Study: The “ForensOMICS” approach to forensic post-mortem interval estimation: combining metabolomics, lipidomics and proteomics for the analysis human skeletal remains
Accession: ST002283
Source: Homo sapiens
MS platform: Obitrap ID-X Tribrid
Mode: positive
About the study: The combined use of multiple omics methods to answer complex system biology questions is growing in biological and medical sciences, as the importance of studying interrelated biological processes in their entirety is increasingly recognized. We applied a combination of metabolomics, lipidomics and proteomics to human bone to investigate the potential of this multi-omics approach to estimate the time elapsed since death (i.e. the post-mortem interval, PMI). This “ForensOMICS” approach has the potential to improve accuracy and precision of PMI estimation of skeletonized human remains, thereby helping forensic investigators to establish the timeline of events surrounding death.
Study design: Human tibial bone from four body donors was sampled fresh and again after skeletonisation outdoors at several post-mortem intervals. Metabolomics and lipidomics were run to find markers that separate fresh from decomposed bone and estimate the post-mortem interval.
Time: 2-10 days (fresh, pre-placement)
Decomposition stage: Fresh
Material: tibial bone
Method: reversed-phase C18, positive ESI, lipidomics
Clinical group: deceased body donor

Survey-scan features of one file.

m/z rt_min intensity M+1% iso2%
855.673 8.81 9.1e5 78 -
1032.807 8.81 8.9e5 - -
873.700 8.81 7.8e5 - -
885.762 8.81 6.1e5 - -
747.615 8.82 8.2e5 - -
855.745 8.83 3.5e6 74 -
740.605 8.83 2.9e6 44 -
698.596 8.83 9.9e5 50 -
1004.821 8.84 1.2e6 50 -
884.758 8.84 9.3e5 - -
923.693 8.84 7.9e5 - -
861.705 8.84 7.7e5 - -
624.558 8.84 6.2e5 - -
965.712 8.84 5.8e5 - -
832.668 8.85 2.3e6 64 -
936.822 8.85 1.5e6 53 -
872.699 8.85 1.3e6 - -
727.630 8.85 1.2e6 - -
977.749 8.85 9.4e5 - -
568.568 8.85 8.2e5 - -
789.646 8.85 5.4e5 - -
408.370 8.85 5.2e5 - -
941.706 8.86 9.9e5 - -
953.821 8.88 3.7e6 - -
961.754 8.88 3.2e6 - -
958.807 8.88 2.7e6 70 -
712.610 8.88 2.5e6 48 -
972.738 8.88 1.9e6 67 20
766.620 8.88 1.9e6 57 -
962.838 8.88 1.6e6 69 -
565.568 8.88 1.5e6 - -
898.716 8.88 1.5e6 - -
860.701 8.88 1.4e6 - -
987.769 8.88 1.3e6 - -
822.074 8.88 9.9e5 - -
1030.793 8.88 9.8e5 - -
940.727 8.88 9.6e5 - -
883.767 8.88 7.9e5 - -
773.628 8.88 6.9e5 - -
744.586 8.88 6.3e5 - -
880.115 8.89 9.2e5 - -
729.608 8.89 7.5e5 - -
727.027 8.89 5.9e5 - -
742.621 8.90 3.1e6 55 16
756.633 8.90 2.8e6 - -
777.645 8.90 1.6e6 - -
927.770 8.90 8.9e5 - -
980.840 8.90 7.3e5 - -
759.614 8.90 7.1e5 50 -
756.536 8.90 7.0e5 - -
801.623 8.91 9.5e5 - -
505.391 8.91 8.5e5 - -
785.669 8.91 5.7e5 - -
793.676 8.92 3.5e6 24 -
802.658 8.92 2.7e6 50 -
885.720 8.92 1.9e6 - -
1008.806 8.92 1.5e6 - -
946.723 8.92 1.4e6 68 -
827.639 8.92 1.1e6 - -
928.727 8.92 1.0e6 - -
696.579 8.92 6.7e5 - -
1001.821 8.92 5.2e5 - -
986.766 8.94 1.8e6 - -
726.626 8.94 1.7e6 - -
785.631 8.94 9.8e5 - -
899.716 8.94 9.4e5 - -
535.903 8.94 5.8e5 - -
985.754 8.94 5.5e5 - -
853.654 8.94 5.2e5 - -
817.677 8.95 1.9e6 - -
836.667 8.96 1.1e6 - -
744.636 8.98 1.4e6 69 -
758.224 8.98 8.1e5 75 53
910.773 8.99 2.5e6 - -
949.714 8.99 9.4e5 - -
1034.822 8.99 6.4e5 - -
858.604 8.99 5.4e5 - -
810.648 9.01 7.7e5 - -
742.621 9.02 2.3e6 45 -
728.642 9.03 2.6e6 50 -
936.787 9.03 1.8e6 54 -
911.777 9.03 1.5e6 - -
859.702 9.03 7.6e5 - -
714.626 9.03 5.4e5 - -
852.693 9.03 2.2e6 59 -
710.595 9.03 1.7e6 40 -
1031.796 9.03 5.6e5 - -
929.762 9.04 2.4e6 - -
828.675 9.04 1.0e6 58 -
762.627 9.05 2.2e6 48 -
736.611 9.05 2.0e6 50 -
957.781 9.05 1.5e6 - -
962.839 9.05 1.1e6 - -
963.844 9.05 1.1e6 - -
1009.810 9.05 7.5e5 - -
773.592 9.05 6.7e5 78 -
856.707 9.05 6.5e5 - -
594.447 9.05 5.5e5 - -
880.721 9.06 9.4e5 - -
839.713 9.07 8.3e5 - -
988.782 9.08 3.7e6 - -
914.763 9.08 2.9e6 51 -
984.801 9.08 1.0e6 - -
734.524 9.08 7.3e5 - -
747.613 9.08 6.2e5 - -
958.772 9.10 8.2e5 - -
799.607 9.10 7.4e5 49 -
982.792 9.11 3.2e6 67 -
744.637 9.11 1.6e6 42 19
726.526 9.11 1.5e6 - -
672.527 9.11 7.9e5 - -
843.585 9.11 7.8e5 65 -
843.671 9.11 7.6e5 - -
889.744 9.11 7.5e5 - -
620.438 9.11 5.9e5 - -
1184.848 9.11 5.4e5 - -
977.745 9.11 5.3e5 - -
816.675 9.12 2.9e6 - -
662.574 9.12 1.6e6 46 -
756.035 9.12 1.4e6 - -
777.546 9.12 1.3e6 - -
1014.798 9.12 1.2e6 - -
759.614 9.12 1.1e6 54 -
902.129 9.12 9.2e5 - -
800.061 9.12 8.2e5 - -
756.536 9.12 6.3e5 - -
526.397 9.12 5.4e5 - -
750.627 9.13 1.7e6 - -
798.680 9.14 3.4e6 - -
728.642 9.14 2.2e6 - -
854.707 9.14 1.5e6 - -
954.824 9.14 1.4e6 - -
548.505 9.14 9.7e5 - -
595.531 9.14 7.6e5 - -
749.040 9.14 5.7e5 - -
617.513 9.15 8.4e5 52 -
789.647 9.15 5.8e5 - -
758.643 9.17 2.2e6 14 -
761.591 9.17 1.3e6 - -
614.564 9.17 1.1e6 - -
621.547 9.17 1.0e6 - -
799.646 9.17 6.5e5 - -
644.531 9.17 6.2e5 - -
923.693 9.17 5.5e5 - -
783.688 9.18 1.9e6 - -
842.701 9.18 1.6e6 75 -
788.645 9.18 1.2e6 - -
737.630 9.19 8.8e5 - -
666.605 9.20 1.1e6 - -
643.529 9.20 9.5e5 - -
509.386 9.20 7.6e5 - -
786.670 9.20 6.4e5 - -
927.731 9.22 3.5e6 - -
698.610 9.22 1.2e6 37 -
855.712 9.22 9.2e5 - -
843.672 9.22 5.4e5 - -
815.700 9.22 2.7e6 41 -
996.803 9.22 1.9e6 75 -
889.740 9.22 8.0e5 - -
891.710 9.22 5.7e5 - -
971.767 9.24 3.0e6 - -
1022.824 9.24 1.8e6 72 -
836.592 9.24 1.0e6 - -
668.484 9.24 9.6e5 - -
967.721 9.24 9.5e5 - -
716.554 9.24 6.6e5 - -
869.688 9.24 6.6e5 - -
871.740 9.25 2.9e6 59 -
789.686 9.25 2.8e6 47 -
862.715 9.25 1.6e6 77 -
664.590 9.25 1.1e6 40 -
787.646 9.25 9.6e5 - -
1050.856 9.25 9.1e5 - -
943.795 9.25 8.8e5 - -
882.723 9.25 5.7e5 - -
831.692 9.26 3.0e6 - -
870.732 9.26 2.0e6 - -
845.721 9.26 1.6e6 - -
748.539 9.26 1.3e6 - -
879.614 9.26 9.5e5 - -
1015.802 9.26 9.1e5 - -
756.537 9.26 8.0e5 - -
594.447 9.26 6.8e5 - -
557.917 9.26 6.2e5 - -
570.422 9.26 5.6e5 - -
572.434 9.26 5.2e5 - -
814.670 9.27 8.7e5 - -
828.703 9.27 8.0e5 - -
578.588 9.28 1.4e6 44 -
493.391 9.28 9.9e5 - -
754.621 9.29 2.4e6 59 -
1016.813 9.29 1.4e6 - -
813.663 9.29 9.4e5 - -
577.577 9.30 5.3e5 - -
594.584 9.31 3.6e6 42 -
576.573 9.33 1.4e6 - -
969.741 9.34 1.1e6 - -
1136.805 9.34 6.2e5 72 -
628.605 9.35 1.8e6 58 16
917.727 9.35 1.3e6 - -
